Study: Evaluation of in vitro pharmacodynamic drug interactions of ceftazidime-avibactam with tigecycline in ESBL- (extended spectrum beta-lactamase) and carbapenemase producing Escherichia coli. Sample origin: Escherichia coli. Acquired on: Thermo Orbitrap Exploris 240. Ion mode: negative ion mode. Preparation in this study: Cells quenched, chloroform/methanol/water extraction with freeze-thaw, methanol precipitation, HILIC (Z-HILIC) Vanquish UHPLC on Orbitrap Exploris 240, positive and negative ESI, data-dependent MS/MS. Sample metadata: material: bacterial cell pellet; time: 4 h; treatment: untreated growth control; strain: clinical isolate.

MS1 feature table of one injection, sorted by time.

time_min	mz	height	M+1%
7.36	195.906	9.1e4	-
7.36	206.975	8.9e4	-
7.36	86.000	7.5e4	-
7.36	132.900	7.3e4	-
7.37	141.017	1.2e6	-
7.37	135.895	1.6e5	-
7.37	207.979	9.6e4	-
7.37	212.996	8.8e4	-
7.37	214.993	8.6e4	-
7.38	293.091	1.0e5	-
7.42	132.887	8.8e5	12
7.42	154.934	1.8e5	-
7.43	144.870	1.9e5	-
7.45	172.958	7.5e5	-
7.45	336.899	2.3e5	-
7.45	146.867	1.9e5	-
7.45	174.964	1.3e5	-
7.45	130.957	8.2e4	-
7.46	92.928	1.6e6	-
7.46	312.909	1.0e6	22
7.46	258.921	8.1e5	-
7.46	288.909	2.5e5	-
7.46	356.916	9.5e4	-
7.46	335.903	7.8e4	-
7.47	286.912	6.1e5	-
7.47	232.925	5.9e5	-
7.47	329.923	3.5e5	-
7.47	96.922	1.9e5	-
7.47	241.002	1.5e5	-
7.47	299.972	1.2e5	-
7.47	440.993	1.1e5	34
7.47	404.942	1.0e5	-
7.47	253.942	9.9e4	-
7.47	364.890	7.6e4	-
7.47	260.918	7.5e4	-
7.48	330.919	1.3e6	25
7.48	167.835	1.2e6	-
7.48	154.948	2.5e5	-
7.49	171.834	5.9e5	-
7.49	278.975	3.8e5	-
7.49	222.991	1.8e5	-
7.49	233.924	9.9e4	-
7.50	92.928	1.6e6	-
7.50	293.176	1.3e6	-
7.50	210.932	1.2e6	-
7.50	94.925	1.1e6	-
7.50	276.978	1.1e6	-
7.50	252.942	6.6e5	-
7.50	128.036	6.6e5	-
7.50	276.932	6.1e5	-
7.50	215.033	3.6e5	-
7.50	220.971	3.5e5	-
7.50	300.968	3.5e5	-
7.50	209.934	2.9e5	-
7.50	311.912	2.8e5	-
7.50	275.982	2.8e5	-
7.50	173.004	2.8e5	-
7.50	241.031	2.7e5	11
7.50	234.931	2.2e5	-
7.50	196.995	2.1e5	-
7.50	251.945	1.8e5	-
7.50	259.921	1.6e5	-
7.50	217.030	1.3e5	-
7.50	170.911	1.2e5	-
7.50	306.077	1.0e5	-
7.50	333.916	1.0e5	-
7.50	434.893	9.5e4	-
7.50	321.005	8.9e4	-
7.50	221.155	8.5e4	-
7.50	324.945	8.4e4	-
7.50	166.055	8.1e4	-
7.51	250.982	9.1e5	4
7.51	166.984	1.8e5	-
7.51	380.906	1.3e5	-
7.51	236.106	1.3e5	-
7.51	70.946	1.2e5	-
7.51	96.970	1.1e5	-
7.51	360.936	9.6e4	-
7.51	308.938	9.1e4	-
7.51	212.929	8.7e4	-
7.51	256.961	8.1e4	-
7.51	308.072	7.6e4	-
7.53	313.960	4.4e5	-
7.53	197.958	4.1e5	-
7.53	257.925	2.0e5	-
7.53	277.978	1.8e5	-
7.53	411.138	1.2e5	-
7.53	302.038	8.9e4	-
7.53	187.084	7.3e4	-
7.54	60.017	1.8e6	-
7.54	198.955	1.7e6	-
7.54	61.018	1.3e6	-
7.54	314.958	1.2e6	-
7.54	180.067	1.1e6	10
7.54	316.955	7.6e5	-
7.54	185.084	7.2e5	-
7.54	260.020	3.5e5	-
7.54	315.957	3.4e5	-
7.54	321.951	2.3e5	-
7.54	294.179	2.1e5	-
7.54	199.954	2.0e5	20
7.54	300.041	1.9e5	-
7.54	319.954	1.8e5	-
7.54	319.008	1.7e5	-
7.54	169.060	1.7e5	-
7.54	317.953	1.5e5	-
7.54	318.952	1.5e5	-
7.54	262.017	1.5e5	-
7.54	431.128	1.4e5	23
7.54	203.104	1.4e5	-
7.54	323.949	1.4e5	-
7.54	328.169	1.3e5	-
7.54	175.001	1.3e5	-
7.54	284.004	1.2e5	-
7.54	277.932	1.2e5	-
7.54	211.932	1.1e5	-
7.54	331.150	9.9e4	-
7.54	328.959	9.6e4	-
7.54	282.030	9.0e4	-
7.54	325.946	7.2e4	-
7.55	164.840	1.9e6	-
7.55	134.895	1.1e6	-
7.55	117.020	9.9e5	-
7.55	222.064	9.1e5	-
7.55	172.958	7.9e5	-
7.55	280.010	6.0e5	14
7.55	173.831	5.0e5	-
7.55	244.046	3.4e5	-
7.55	224.061	3.4e5	-
7.55	199.046	2.8e5	-
7.55	247.094	1.9e5	-
7.55	231.072	1.9e5	-
7.55	368.039	1.6e5	-
7.55	222.968	1.5e5	-
7.55	200.951	1.4e5	-
7.55	276.057	1.3e5	-
7.55	154.061	1.2e5	-
7.55	246.043	1.0e5	-
7.55	236.928	9.9e4	-
7.55	216.965	9.9e4	-
7.55	264.064	9.6e4	-
7.55	302.928	9.4e4	-
7.55	378.019	9.1e4	-
7.56	94.925	1.1e6	-
7.56	133.052	1.0e6	-
7.56	229.083	7.3e5	10
7.56	254.939	2.7e5	-
7.56	268.902	1.4e5	-
7.56	280.938	1.2e5	-
7.56	185.057	1.2e5	-
7.56	251.981	9.4e4	-
7.56	132.049	7.3e4	-
7.58	275.935	1.6e5	-
7.58	211.932	8.6e4	-
7.59	60.017	1.4e6	-
7.59	168.914	1.8e5	-
7.59	250.945	1.3e5	-
7.59	145.051	1.2e5	-
7.59	292.946	8.1e4	-
7.61	204.088	2.2e5	-
7.61	173.082	9.9e4	-
7.62	130.889	1.9e6	-
7.62	83.025	4.2e5	-
7.62	173.958	9.3e4	-
7.63	61.018	1.5e6	-
7.63	287.912	9.8e4	-
7.65	130.889	1.9e6	-
7.65	224.041	4.0e5	-
7.65	75.009	2.8e5	-
7.65	152.937	2.2e5	-
7.65	223.044	8.9e4	-
7.66	156.044	1.3e6	4
7.66	302.018	1.1e5	-
7.66	217.020	1.1e5	-
7.66	211.932	7.8e4	-
7.67	166.835	1.1e6	-
7.67	249.127	8.2e4	-
7.68	60.017	2.1e6	3
7.69	173.831	6.7e5	-
7.69	146.046	1.7e5	-
7.69	180.088	1.2e5	-
7.70	134.895	1.2e6	-
7.70	159.906	9.9e5	8
7.70	255.822	8.9e5	-
7.70	259.816	3.1e5	-
7.70	194.906	3.0e5	-
7.70	158.847	2.8e5	-
7.70	189.862	1.5e5	-
7.70	221.843	1.2e5	-
7.70	203.023	1.2e5	-
7.70	234.976	9.6e4	-
7.70	206.975	9.2e4	-
7.70	240.970	8.5e4	-
7.71	61.018	1.8e6	-
7.71	257.819	9.7e5	-
7.71	156.991	3.0e5	-
7.71	186.925	2.9e5	-
7.71	265.075	2.1e5	16
7.71	219.846	1.8e5	-
7.71	179.956	1.8e5	20
7.71	235.974	1.4e5	-
7.71	123.902	8.6e4	-
7.73	61.018	1.8e6	-
7.73	141.017	1.1e6	-
7.73	217.003	6.0e5	-
7.73	172.843	1.1e5	-
7.74	261.892	8.4e4	-
7.77	128.892	1.8e6	-
7.77	92.928	1.0e6	-
7.77	314.906	2.6e5	-
7.78	130.889	1.9e6	-
7.78	174.840	1.2e5	-
7.80	276.932	3.9e5	-
7.80	332.916	3.3e5	-
7.80	331.919	2.0e5	-
7.80	329.923	1.8e5	-
7.80	257.925	1.1e5	-
7.80	275.935	1.0e5	-
7.80	259.921	7.8e4	-
7.80	277.932	7.3e4	-
7.82	117.019	1.5e6	-
7.82	60.017	1.5e6	-
7.83	128.036	1.1e6	-
7.85	133.052	2.7e5	-
7.85	145.051	2.5e5	8
7.85	140.976	8.2e4	-
7.86	70.946	1.4e5	-
7.86	72.943	1.1e5	-
7.87	173.082	3.0e5	-
7.87	159.067	2.0e5	10
7.87	201.113	1.1e5	-
7.87	99.009	9.2e4	-
7.87	142.973	7.3e4	-
7.88	75.009	4.7e5	-
7.88	187.098	3.6e5	10
7.88	112.986	3.5e5	-
7.88	131.035	3.4e5	-
7.88	145.051	3.1e5	7
7.88	121.033	9.5e4	-
7.89	128.036	1.3e6	-
7.89	102.020	1.0e5	-
7.90	88.004	1.9e5	-
7.91	89.025	1.0e6	-
7.91	116.035	2.9e5	9
7.91	215.129	9.9e4	-
7.91	112.999	8.7e4	-
7.92	128.036	1.2e6	7
7.92	92.928	8.8e5	-
7.92	174.964	7.3e4	-
7.93	128.892	1.4e6	-
7.93	61.018	1.1e6	-
7.93	105.019	1.1e5	-
7.94	258.921	4.3e5	-
7.94	147.068	8.7e4	-
7.95	311.912	1.4e5	-
7.95	135.076	1.1e5	-
7.95	142.051	1.0e5	-
7.96	164.840	2.0e6	-
7.96	130.889	1.7e6	-
7.96	128.892	1.6e6	-
7.96	61.018	1.3e6	-
7.96	92.928	1.2e6	-
7.96	276.978	3.3e5	20
7.96	286.912	2.8e5	-
7.96	250.982	2.2e5	-
7.96	288.909	1.2e5	-
7.96	252.979	1.1e5	-
7.96	234.931	9.9e4	-
7.96	275.982	7.6e4	-
7.97	208.935	1.3e6	-
7.97	173.831	3.7e5	14
7.97	300.968	1.6e5	-
7.97	209.934	1.3e5	-
7.97	215.033	1.0e5	-
7.97	178.978	7.8e4	-
7.97	90.019	7.8e4	-
7.98	166.835	8.7e5	-
7.98	167.835	8.5e5	-
7.98	210.932	5.6e5	-
7.98	170.092	5.5e5	-
7.98	161.843	3.6e5	-
7.98	159.845	2.8e5	-
7.98	192.959	1.9e5	-
7.98	179.956	1.5e5	-
7.98	173.004	1.2e5	-
7.98	98.025	1.1e5	-
7.98	171.103	1.1e5	-
7.98	271.228	9.3e4	-
7.98	180.860	8.7e4	-
7.98	186.114	8.1e4	-
7.99	134.895	1.2e6	-
7.99	159.906	9.1e5	9
7.99	174.827	8.4e5	19
7.99	166.837	7.2e5	-
7.99	134.865	4.4e5	-
7.99	186.925	3.7e5	-
7.99	194.906	3.3e5	-
7.99	136.863	1.9e5	-
7.99	129.056	1.5e5	-
7.99	187.073	1.1e5	-
7.99	169.832	1.0e5	-
7.99	146.046	7.2e4	-
8.00	174.829	1.9e6	-
8.00	164.836	1.1e6	-
8.00	219.845	2.9e5	-
8.00	189.862	2.6e5	-
8.00	174.840	2.5e5	-
8.00	297.244	2.0e5	-
8.00	119.947	1.6e5	-
8.00	206.975	1.6e5	-
8.00	316.723	1.1e5	-
8.00	118.970	9.3e4	-
8.00	300.749	9.2e4	-
8.00	210.946	9.1e4	-
8.00	178.823	9.0e4	-
8.00	193.854	8.7e4	-
8.00	86.000	8.4e4	-
8.00	130.088	7.4e4	-
8.01	108.902	5.9e5	-
8.01	153.869	4.5e5	-
8.01	110.899	3.7e5	-
8.01	201.802	3.3e5	-
8.01	269.212	3.1e5	27
8.01	134.866	2.6e5	-
8.01	155.002	2.5e5	-
8.01	146.966	1.9e5	-
8.01	87.009	1.8e5	-
8.01	187.861	1.7e5	-
8.01	176.981	1.6e5	-
8.01	221.843	1.5e5	-
8.01	256.822	1.5e5	-
8.01	123.902	1.4e5	-
8.01	169.834	1.3e5	-
8.01	101.025	1.3e5	-
8.01	332.697	1.0e5	-
8.01	334.694	1.0e5	-
8.01	105.990	9.9e4	-
8.01	318.720	9.0e4	-
8.02	135.921	7.9e4	-
8.04	89.024	1.2e6	-
8.04	83.025	7.7e5	3
8.04	116.973	2.4e5	-
8.04	102.056	1.5e5	-
8.04	94.965	8.3e4	-
8.05	221.031	6.8e5	-
8.05	352.213	1.2e5	-
8.05	106.041	8.3e4	-
8.05	306.853	8.0e4	-
8.06	156.986	3.0e5	-
8.06	156.984	1.1e5	-
8.06	402.834	1.0e5	-
8.06	404.831	8.9e4	-
8.06	304.856	7.8e4	-
8.06	500.810	7.7e4	-
8.06	502.808	7.7e4	-
8.07	118.931	1.3e5	-
8.08	299.003	1.9e5	-
8.08	396.980	1.3e5	28
8.08	314.885	1.1e5	-
8.08	510.934	1.0e5	-
8.08	332.896	7.6e4	-
8.09	328.901	9.3e5	7
8.09	622.831	3.1e5	18
8.09	720.808	1.8e5	18
8.09	412.958	1.4e5	-
8.09	626.827	8.2e4	-
8.10	426.878	8.7e5	10
8.10	336.971	5.7e5	10
8.10	744.853	5.3e5	22
8.10	524.855	4.5e5	15
8.10	230.923	1.6e5	-
8.10	356.942	1.6e5	-
8.10	494.957	1.5e5	25
8.10	650.872	1.3e5	-
8.10	412.862	1.2e5	-
8.10	818.785	1.0e5	-
8.10	820.783	1.0e5	-
8.10	528.850	1.0e5	-
8.10	430.873	9.4e4	-
8.10	510.839	7.6e4	-
8.10	592.934	7.4e4	-
8.10	610.813	7.4e4	-
8.10	60.989	7.3e4	-
8.10	136.942	7.2e4	-
8.11	646.876	1.6e6	15
8.11	436.907	1.2e6	8
8.11	338.930	1.2e6	9
8.11	534.883	5.9e5	13
8.11	632.860	4.0e5	16
8.11	454.918	2.0e5	22
8.11	552.895	2.0e5	-
8.11	842.829	1.9e5	31
8.11	730.837	1.7e5	-
8.11	128.960	8.7e4	-
8.11	828.814	7.7e4	-
8.12	61.988	1.1e6	-
8.12	240.952	3.1e5	-
8.12	238.994	3.0e5	12
8.12	159.965	1.9e5	-
8.12	630.902	1.7e5	16
